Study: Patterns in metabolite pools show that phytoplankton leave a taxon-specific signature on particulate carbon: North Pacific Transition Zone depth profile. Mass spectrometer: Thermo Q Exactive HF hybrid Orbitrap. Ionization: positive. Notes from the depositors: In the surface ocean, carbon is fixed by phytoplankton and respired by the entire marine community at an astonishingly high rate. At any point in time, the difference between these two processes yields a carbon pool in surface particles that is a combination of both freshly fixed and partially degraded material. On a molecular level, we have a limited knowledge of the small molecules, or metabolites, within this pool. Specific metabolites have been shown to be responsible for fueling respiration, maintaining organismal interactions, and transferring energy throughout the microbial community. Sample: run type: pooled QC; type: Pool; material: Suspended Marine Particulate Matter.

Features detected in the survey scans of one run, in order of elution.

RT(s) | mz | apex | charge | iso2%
671 | 143.049 | 2.1e5 | - | -
671 | 185.031 | 9.2e4 | - | -
671 | 210.076 | 8.7e4 | - | -
671 | 294.155 | 8.1e4 | - | -
671 | 259.987 | 8.1e4 | - | -
671 | 94.614 | 6.8e4 | - | -
671 | 343.055 | 4.4e4 | - | -
671 | 125.000 | 4.2e4 | - | -
671 | 176.128 | 3.9e4 | - | -
671 | 98.985 | 3.6e4 | - | -
671 | 152.071 | 3.4e4 | - | -
671 | 249.185 | 3.3e4 | - | -
672 | 273.148 | 1.4e5 | - | -
672 | 184.073 | 1.1e5 | - | -
672 | 161.033 | 9.9e4 | - | -
672 | 316.056 | 7.7e4 | - | -
672 | 63.058 | 6.4e4 | - | -
672 | 241.004 | 3.6e4 | - | -
672 | 286.977 | 3.6e4 | - | -
672 | 146.081 | 3.5e4 | - | -
672 | 107.061 | 3.3e4 | - | -
673 | 240.023 | 2.0e5 | - | -
673 | 198.997 | 1.4e5 | 1 | 57
673 | 242.021 | 9.6e4 | - | -
673 | 321.106 | 9.1e4 | - | -
673 | 103.087 | 8.8e4 | - | -
673 | 143.067 | 7.2e4 | - | -
673 | 373.093 | 6.4e4 | - | -
673 | 214.974 | 6.2e4 | - | -
673 | 166.083 | 4.8e4 | - | -
673 | 444.271 | 4.8e4 | - | -
673 | 242.987 | 4.8e4 | - | -
673 | 147.113 | 4.8e4 | - | -
673 | 84.058 | 7.0e4 | - | -
673 | 165.064 | 5.5e4 | - | -
673 | 280.092 | 4.6e4 | - | -
675 | 313.044 | 3.9e4 | - | -
675 | 93.045 | 3.5e4 | - | -
675 | 192.087 | 3.4e4 | - | -
675 | 165.009 | 3.3e4 | - | -
676 | 148.097 | 4.9e4 | - | -
676 | 241.025 | 3.6e4 | - | -
676 | 238.989 | 3.2e4 | - | -
677 | 172.116 | 1.2e5 | - | -
677 | 195.076 | 7.3e4 | - | -
677 | 148.061 | 3.1e4 | - | -
678 | 135.048 | 3.2e5 | - | -
678 | 195.069 | 1.7e5 | - | -
678 | 183.037 | 7.2e4 | - | -
678 | 285.030 | 6.8e4 | - | -
678 | 285.145 | 3.5e4 | - | -
679 | 76.076 | 2.0e5 | - | -
679 | 220.118 | 1.4e5 | - | -
679 | 216.123 | 5.7e4 | - | -
680 | 194.103 | 1.0e5 | - | -
680 | 217.130 | 5.8e4 | - | -
680 | 91.030 | 3.3e4 | - | -
680 | 205.109 | 3.3e4 | - | -
682 | 231.045 | 6.9e4 | - | -
683 | 232.042 | 9.2e4 | - | -
683 | 127.062 | 5.1e4 | - | -
683 | 266.021 | 3.7e4 | - | -
683 | 229.011 | 3.7e4 | - | -
683 | 127.021 | 3.3e4 | - | -
684 | 127.050 | 5.4e4 | - | -
684 | 246.022 | 5.3e4 | - | -
684 | 134.118 | 3.6e4 | - | -
684 | 246.977 | 3.6e4 | - | -
684 | 307.998 | 3.2e4 | - | -
684 | 119.084 | 3.1e4 | - | -
685 | 189.114 | 4.3e4 | - | -
685 | 251.037 | 3.4e4 | - | -
685 | 152.071 | 3.2e4 | - | -
686 | 275.071 | 3.3e5 | - | -
686 | 138.055 | 1.8e5 | - | -
686 | 143.082 | 1.1e5 | - | -
686 | 148.004 | 8.9e4 | - | -
686 | 314.033 | 7.9e4 | - | -
686 | 149.082 | 6.3e4 | - | -
686 | 189.018 | 6.0e4 | - | -
686 | 135.067 | 4.5e4 | - | -
686 | 162.076 | 4.4e4 | - | -
686 | 306.001 | 4.1e4 | - | -
686 | 234.134 | 3.6e4 | - | -
686 | 224.995 | 3.5e4 | - | -
686 | 211.097 | 3.4e4 | - | -
686 | 143.049 | 3.3e5 | - | -
686 | 206.103 | 2.9e5 | - | -
686 | 190.108 | 2.4e5 | 1 | -
686 | 146.092 | 2.3e5 | - | -
686 | 167.049 | 1.9e5 | - | -
686 | 184.108 | 1.1e5 | - | -
686 | 283.283 | 7.5e4 | - | -
686 | 157.097 | 4.6e4 | - | -
686 | 277.199 | 4.1e4 | - | -
686 | 108.012 | 3.5e4 | - | -
686 | 170.093 | 3.2e4 | - | -
687 | 192.069 | 1.1e5 | - | -
687 | 231.134 | 1.0e5 | - | -
687 | 288.035 | 6.2e4 | - | -
687 | 207.124 | 6.0e4 | - | -
687 | 126.078 | 5.1e4 | - | -
687 | 153.102 | 3.8e4 | - | -
687 | 121.032 | 3.5e4 | - | -
688 | 130.047 | 2.6e5 | - | -
688 | 152.082 | 9.1e4 | - | -
688 | 81.045 | 7.8e4 | - | -
688 | 143.045 | 4.2e4 | - | -
688 | 115.051 | 3.7e4 | - | -
688 | 139.027 | 3.7e4 | - | -
688 | 180.102 | 3.5e4 | - | -
688 | 256.264 | 3.5e4 | - | -
688 | 145.076 | 3.3e4 | - | -
689 | 140.047 | 2.1e5 | - | -
689 | 120.066 | 1.6e5 | - | -
689 | 128.082 | 1.1e5 | - | -
689 | 181.170 | 1.0e5 | - | -
689 | 198.124 | 9.7e4 | - | -
689 | 190.098 | 3.5e4 | - | -
690 | 250.111 | 6.1e4 | - | -
691 | 96.064 | 1.4e5 | - | -
691 | 214.107 | 7.8e4 | - | -
691 | 110.060 | 6.7e4 | - | -
691 | 117.103 | 3.3e4 | - | -
692 | 150.113 | 7.3e4 | - | -
692 | 162.113 | 4.5e4 | - | -
692 | 188.092 | 4.2e4 | - | -
693 | 348.071 | 7.5e4 | - | -
693 | 232.119 | 5.3e4 | - | -
693 | 146.118 | 5.3e4 | - | -
693 | 153.066 | 4.1e4 | - | -
694 | 131.118 | 1.6e5 | - | -
694 | 106.087 | 1.5e5 | - | -
694 | 155.082 | 7.5e4 | - | -
694 | 363.140 | 3.8e4 | - | -
694 | 115.059 | 3.4e4 | - | -
695 | 241.155 | 1.1e5 | - | -
695 | 168.069 | 8.9e4 | - | -
695 | 144.077 | 8.1e4 | - | -
695 | 247.167 | 6.3e4 | - | -
695 | 187.127 | 4.6e4 | - | -
695 | 165.102 | 4.6e4 | - | -
695 | 85.040 | 3.6e4 | - | -
695 | 193.109 | 3.5e4 | - | -
695 | 277.088 | 3.3e4 | - | -
695 | 136.076 | 3.3e4 | - | -
696 | 110.027 | 2.1e5 | - | -
696 | 149.060 | 6.8e4 | - | -
696 | 353.207 | 4.7e4 | - | -
696 | 313.143 | 4.4e4 | - | -
696 | 195.122 | 3.6e4 | - | -
696 | 284.295 | 3.4e4 | - | -
696 | 158.027 | 3.3e4 | - | -
696 | 179.093 | 3.3e4 | - | -
696 | 138.091 | 3.2e4 | - | -
697 | 246.134 | 3.5e4 | - | -
697 | 167.082 | 3.1e4 | - | -
698 | 111.056 | 3.0e5 | - | -
698 | 194.085 | 1.9e5 | - | -
698 | 239.139 | 1.8e5 | - | -
698 | 136.062 | 6.5e4 | - | -
698 | 102.055 | 5.9e4 | - | -
698 | 423.183 | 3.5e4 | - | -
698 | 145.097 | 3.5e4 | - | -
698 | 125.082 | 2.4e5 | - | -
698 | 371.187 | 2.2e5 | - | -
698 | 360.150 | 2.1e5 | 1 | -
698 | 400.244 | 2.1e5 | 1 | -
698 | 383.218 | 1.8e5 | 1 | -
698 | 296.046 | 1.6e5 | - | -
698 | 377.133 | 1.6e5 | 1 | -
698 | 413.110 | 1.3e5 | - | -
698 | 365.106 | 1.0e5 | - | -
698 | 210.072 | 8.9e4 | - | -
698 | 133.059 | 7.4e4 | - | -
698 | 151.070 | 7.3e4 | - | -
698 | 116.071 | 7.2e4 | - | -
698 | 313.176 | 6.8e4 | - | -
698 | 193.134 | 6.7e4 | - | -
698 | 365.207 | 6.5e4 | - | -
698 | 148.073 | 6.1e4 | - | -
698 | 230.140 | 5.9e4 | - | -
698 | 228.123 | 5.6e4 | - | -
698 | 374.195 | 4.9e4 | - | -
698 | 588.234 | 4.2e4 | - | -
698 | 187.108 | 4.0e4 | - | -
698 | 120.091 | 3.8e4 | - | -
698 | 186.107 | 3.8e4 | - | -
698 | 103.051 | 3.7e4 | - | -
698 | 116.082 | 3.2e4 | - | -
698 | 227.528 | 3.1e4 | - | -
699 | 332.076 | 1.3e5 | - | -
699 | 491.224 | 1.2e5 | - | -
699 | 168.044 | 1.1e5 | - | -
699 | 376.142 | 8.6e4 | - | -
699 | 415.107 | 7.4e4 | - | -
699 | 89.042 | 7.1e4 | - | -
699 | 160.097 | 7.0e4 | - | -
699 | 337.153 | 6.7e4 | - | -
699 | 169.097 | 4.4e4 | - | -
699 | 96.056 | 4.2e4 | - | -
699 | 170.118 | 3.9e4 | - | -
699 | 251.099 | 3.6e4 | - | -
699 | 355.164 | 3.4e4 | - | -
699 | 243.207 | 3.1e4 | - | -
700 | 74.061 | 1.9e5 | - | -
700 | 172.181 | 3.7e4 | - | -
701 | 102.046 | 6.9e4 | - | -
701 | 564.130 | 5.1e4 | - | -
701 | 123.055 | 3.9e4 | - | -
702 | 202.108 | 1.3e5 | - | -
702 | 134.081 | 5.6e4 | - | -
702 | 188.128 | 3.3e4 | - | -
703 | 180.999 | 4.4e4 | - | -
705 | 275.091 | 1.7e5 | - | -
705 | 204.123 | 1.5e5 | - | -
705 | 225.207 | 9.0e4 | - | -
705 | 339.345 | 8.6e4 | - | -
705 | 257.149 | 7.3e4 | - | -
705 | 151.087 | 6.4e4 | - | -
705 | 85.051 | 4.8e4 | - | -
705 | 88.051 | 4.8e4 | - | -
705 | 279.019 | 4.0e4 | - | -
705 | 180.113 | 3.9e4 | - | -
705 | 311.068 | 3.6e4 | - | -
705 | 126.075 | 3.3e4 | - | -
706 | 213.123 | 1.4e5 | - | -
706 | 136.087 | 1.0e5 | - | -
706 | 89.071 | 1.0e5 | - | -
706 | 111.067 | 7.7e4 | - | -
706 | 105.066 | 6.1e4 | - | -
706 | 263.106 | 5.5e4 | - | -
706 | 126.055 | 3.2e4 | - | -
707 | 87.056 | 7.6e4 | - | -
707 | 259.129 | 4.9e4 | - | -
707 | 181.108 | 4.2e4 | - | -
707 | 178.098 | 3.7e4 | - | -
707 | 370.234 | 3.4e4 | - | -
707 | 222.149 | 3.3e4 | - | -
708 | 105.043 | 1.4e5 | - | -
708 | 124.076 | 4.4e4 | - | -
708 | 272.970 | 3.4e4 | - | -
709 | 223.064 | 4.6e4 | - | -
709 | 139.050 | 4.6e4 | - | -
709 | 114.055 | 3.4e4 | - | -
709 | 261.026 | 3.2e4 | - | -
709 | 172.097 | 3.1e4 | - | -
711 | 179.074 | 2.0e5 | - | -
711 | 216.123 | 1.7e5 | - | -
711 | 340.036 | 8.6e4 | - | -
711 | 72.045 | 6.0e4 | - | -
711 | 196.057 | 3.9e4 | - | -
711 | 252.068 | 3.6e4 | - | -
711 | 239.985 | 3.6e4 | - | -
711 | 158.981 | 3.4e4 | - | -
711 | 109.076 | 2.0e5 | - | -
711 | 137.071 | 4.7e4 | - | -
711 | 323.064 | 3.9e4 | - | -
711 | 171.061 | 3.3e4 | - | -
712 | 237.987 | 9.0e4 | - | -
713 | 87.045 | 3.2e5 | - | -
713 | 354.051 | 4.5e4 | - | -
714 | 69.034 | 6.1e4 | - | -
714 | 82.066 | 3.6e4 | - | -
714 | 244.118 | 3.2e4 | - | -
715 | 439.995 | 3.3e4 | - | -
716 | 128.071 | 5.6e4 | - | -
716 | 238.989 | 5.4e4 | - | -
717 | 106.050 | 1.8e5 | - | -
717 | 94.546 | 1.1e5 | - | -
717 | 130.123 | 5.4e4 | - | -
717 | 438.998 | 3.7e4 | - | -
718 | 241.019 | 9.3e4 | - | -
718 | 243.036 | 4.6e4 | - | -
718 | 150.091 | 3.2e4 | - | -
721 | 126.103 | 1.6e5 | - | -
721 | 145.061 | 1.0e5 | - | -
721 | 276.093 | 3.6e4 | - | -
722 | 169.046 | 4.2e4 | - | -
722 | 123.055 | 3.9e4 | - | -
722 | 542.940 | 3.6e4 | - | -
723 | 157.170 | 1.9e5 | 1 | -
723 | 89.116 | 1.7e5 | - | -
723 | 102.067 | 9.2e4 | - | -
723 | 319.114 | 6.8e4 | - | -
723 | 210.072 | 6.1e4 | - | -
723 | 170.093 | 3.2e4 | - | -
724 | 142.098 | 4.3e4 | - | -
724 | 142.123 | 3.3e4 | - | -
725 | 266.124 | 6.1e4 | - | -
725 | 175.098 | 3.8e4 | - | -
725 | 261.108 | 5.1e4 | - | -
725 | 185.034 | 3.7e4 | - | -
727 | 88.040 | 1.3e5 | - | -
727 | 183.037 | 4.6e4 | - | -
727 | 254.030 | 7.0e4 | - | -
728 | 221.088 | 2.2e5 | 1 | 13
728 | 240.050 | 8.7e4 | - | -
728 | 239.053 | 8.2e4 | - | -
728 | 179.028 | 5.8e4 | - | -
728 | 282.042 | 4.2e4 | - | -
728 | 309.097 | 3.7e4 | - | -
728 | 236.049 | 3.4e4 | - | -
729 | 238.052 | 2.7e5 | - | -
729 | 117.066 | 1.5e5 | - | -
729 | 246.156 | 1.4e5 | - | -
729 | 214.067 | 7.6e4 | - | -
729 | 326.032 | 6.7e4 | - | -
729 | 326.020 | 5.6e4 | - | -
729 | 237.018 | 5.1e4 | - | -
729 | 144.113 | 4.1e4 | - | -
729 | 295.074 | 3.9e4 | - | -
729 | 175.012 | 3.6e4 | - | -
729 | 162.103 | 3.5e4 | - | -
730 | 410.002 | 3.2e4 | - | -
731 | 216.063 | 1.3e5 | - | -
731 | 92.071 | 6.5e4 | - | -
731 | 95.049 | 3.2e4 | - | -
736 | 257.990 | 3.1e4 | - | -
737 | 176.103 | 1.4e5 | - | -
737 | 165.064 | 9.6e4 | - | -
737 | 159.077 | 8.7e4 | - | -
737 | 129.077 | 5.7e4 | - | -
738 | 218.150 | 4.5e4 | - | -
738 | 439.995 | 3.3e4 | - | -
739 | 179.054 | 1.5e5 | - | -
739 | 190.050 | 4.0e4 | - | -
739 | 267.977 | 3.2e4 | - | -
740 | 136.062 | 5.9e4 | - | -
740 | 239.985 | 3.9e4 | - | -
740 | 100.051 | 3.5e4 | - | -
740 | 148.106 | 7.2e4 | - | -
740 | 352.059 | 6.0e4 | - | -
740 | 564.144 | 5.4e4 | - | -
740 | 562.022 | 4.7e4 | - | -
740 | 411.066 | 4.1e4 | - | -
741 | 149.023 | 2.0e5 | - | -
741 | 416.052 | 1.5e5 | 1 | 26
741 | 141.047 | 1.1e5 | - | -
742 | 94.546 | 1.3e5 | - | -
743 | 375.038 | 4.6e4 | - | -
746 | 166.086 | 4.5e4 | - | -
747 | 308.116 | 6.0e4 | - | -
747 | 190.071 | 5.8e4 | - | -
747 | 156.593 | 3.5e4 | - | -
747 | 128.107 | 3.2e4 | - | -
749 | 417.156 | 3.3e4 | - | -
750 | 413.110 | 8.3e4 | - | -
751 | 120.081 | 3.1e4 | - | -
752 | 259.031 | 2.3e5 | - | -
752 | 377.146 | 2.2e5 | - | -
752 | 418.160 | 2.1e5 | 1 | 14
752 | 371.187 | 5.9e4 | - | -
752 | 140.118 | 4.5e4 | - | -
752 | 274.069 | 4.4e4 | - | -
752 | 415.107 | 4.3e4 | - | -
752 | 183.037 | 3.9e4 | - | -
752 | 234.077 | 2.9e5 | - | -
752 | 336.096 | 9.8e4 | - | -
752 | 524.186 | 5.3e4 | - | -
752 | 398.041 | 4.8e4 | - | -
752 | 165.051 | 4.5e4 | - | -
752 | 588.233 | 4.4e4 | - | -
752 | 382.065 | 4.1e4 | - | -
752 | 250.051 | 3.9e4 | - | -
753 | 171.076 | 1.9e5 | - | -
753 | 211.056 | 1.5e5 | - | -
753 | 233.038 | 9.4e4 | - | -
753 | 317.083 | 8.1e4 | - | -
753 | 229.067 | 5.6e4 | - | -
753 | 336.053 | 5.5e4 | - | -
753 | 357.027 | 5.3e4 | - | -
753 | 227.034 | 4.5e4 | - | -
753 | 206.077 | 4.4e4 | - | -
753 | 268.060 | 3.8e4 | - | -
754 | 292.063 | 9.4e4 | - | -
754 | 291.029 | 4.7e4 | - | -
754 | 236.113 | 3.7e4 | - | -
756 | 175.083 | 2.9e5 | - | -
756 | 94.546 | 1.2e5 | - | -
756 | 122.097 | 4.0e4 | - | -
758 | 243.207 | 3.2e4 | - | -
759 | 134.071 | 4.1e4 | - | -
759 | 202.108 | 4.0e4 | - | -
761 | 434.187 | 4.5e4 | - | -
761 | 153.066 | 3.2e4 | - | -
762 | 162.076 | 1.5e5 | - | -
762 | 144.066 | 6.0e4 | - | -
762 | 265.080 | 4.2e4 | - | -
762 | 136.076 | 3.9e4 | - | -
764 | 213.094 | 6.7e4 | - | -
764 | 167.013 | 6.7e4 | - | -
764 | 264.090 | 4.7e4 | - | -
764 | 185.034 | 3.1e4 | - | -
765 | 242.987 | 3.1e4 | - | -
766 | 99.056 | 3.0e5 | - | -
766 | 146.129 | 6.2e4 | - | -
766 | 587.249 | 5.9e4 | - | -
766 | 123.055 | 4.5e4 | - | -
766 | 107.050 | 3.2e4 | - | -
